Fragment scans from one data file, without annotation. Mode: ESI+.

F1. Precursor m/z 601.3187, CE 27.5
601.3187=100.0
439.2665=1.7
503.2485=1.7
285.0395=1.6
431.1879=1.6
91.0547=1.5
259.0787=1.3
531.2397=1.3
365.2245=1.1
67.0549=1.0
105.0700=1.0
203.0523=0.9
70.0657=0.8
501.2263=0.8
79.0549=0.7
81.0339=0.7
95.0859=0.7
81.0704=0.6

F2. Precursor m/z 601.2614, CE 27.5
601.2615=100.0
81.0703=1.6
285.0397=1.5
72.0814=1.4
91.0546=1.4
70.0657=1.2
56.9656=1.1
149.0119=1.1
79.0549=0.9
107.0492=0.9
137.0593=0.8
365.1637=0.8
583.2728=0.8
67.0549=0.7
85.0287=0.7
105.0703=0.7
55.0186=0.6
57.0344=0.6

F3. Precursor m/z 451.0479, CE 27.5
451.0481=100.0
391.0288=1.3
245.0055=0.6
433.0379=0.6
301.0323=0.5

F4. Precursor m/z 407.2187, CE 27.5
407.2195=100.0
389.2299=35.9
81.0703=34.7
67.0548=34.6
93.0704=33.3
91.0550=29.1
70.0661=28.9
109.0645=23.3
145.1011=23.3
394.9169=22.5
325.8669=20.3
57.0710=19.8
157.8831=19.6
107.0863=18.3

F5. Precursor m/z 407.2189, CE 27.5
67.0548=100.0
95.0857=91.1
95.0495=80.6
91.0546=75.9
81.0702=75.8
109.1012=67.3
79.0548=66.2
105.0702=59.0
133.1005=58.2
333.1707=58.1
315.2310=57.0
93.0703=53.8
361.1714=48.3
70.0659=46.7
312.0495=43.7
169.0261=41.8
121.1014=41.0
67.0580=39.6

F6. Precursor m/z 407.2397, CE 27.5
407.2398=100.0
70.0658=1.1
81.0701=1.0
351.2000=0.9
67.0549=0.8
91.0545=0.6
79.0548=0.5
95.0493=0.5
105.0701=0.5
267.0907=0.5
366.7951=0.5
373.7301=0.5

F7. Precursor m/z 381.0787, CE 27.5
381.0791=100.0
78.9485=5.1
330.6987=5.1

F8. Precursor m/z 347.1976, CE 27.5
70.0438=100.0
269.2409=21.3
227.7984=17.8
290.8146=17.3

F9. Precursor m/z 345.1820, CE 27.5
70.9656=100.0
345.1780=53.7
285.0775=36.9
92.0481=35.7
86.9995=32.6

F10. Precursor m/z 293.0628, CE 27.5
293.0628=100.0
69.5268=63.3
98.2107=44.2
56.9829=9.6
105.5990=9.1
169.5829=9.0
222.5668=8.4
121.4849=8.3
82.3234=8.1

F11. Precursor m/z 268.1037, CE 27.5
136.0617=100.0
268.1036=4.5

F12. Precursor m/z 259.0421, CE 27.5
259.0421=100.0
71.0826=4.4
72.0813=4.3
183.0284=3.6
165.0184=3.2
84.0447=1.9
116.9848=1.7
241.1916=1.6
70.0654=1.5
81.0453=1.5
122.9392=1.5
181.9920=1.5
61.9686=1.4
56.9654=1.3
97.0288=1.3

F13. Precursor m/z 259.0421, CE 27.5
259.0421=100.0
72.0812=5.9
165.0175=2.8
84.0811=2.7
119.0199=2.2
97.0284=2.1
119.0855=2.1
183.0282=2.0
53.0709=1.8
98.9106=1.8
156.1719=1.7

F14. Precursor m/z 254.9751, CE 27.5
69.6189=100.0
254.9741=33.4
150.5621=11.7
76.7082=11.1
137.7223=11.0
81.2213=10.9
83.8540=10.8
117.4923=10.1
99.3758=10.0

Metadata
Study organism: Bombax ceiba
Instrument: Q Exactive
Study: Reference metabolome of Bombax ceiba, several tissues, redundant spectra removed
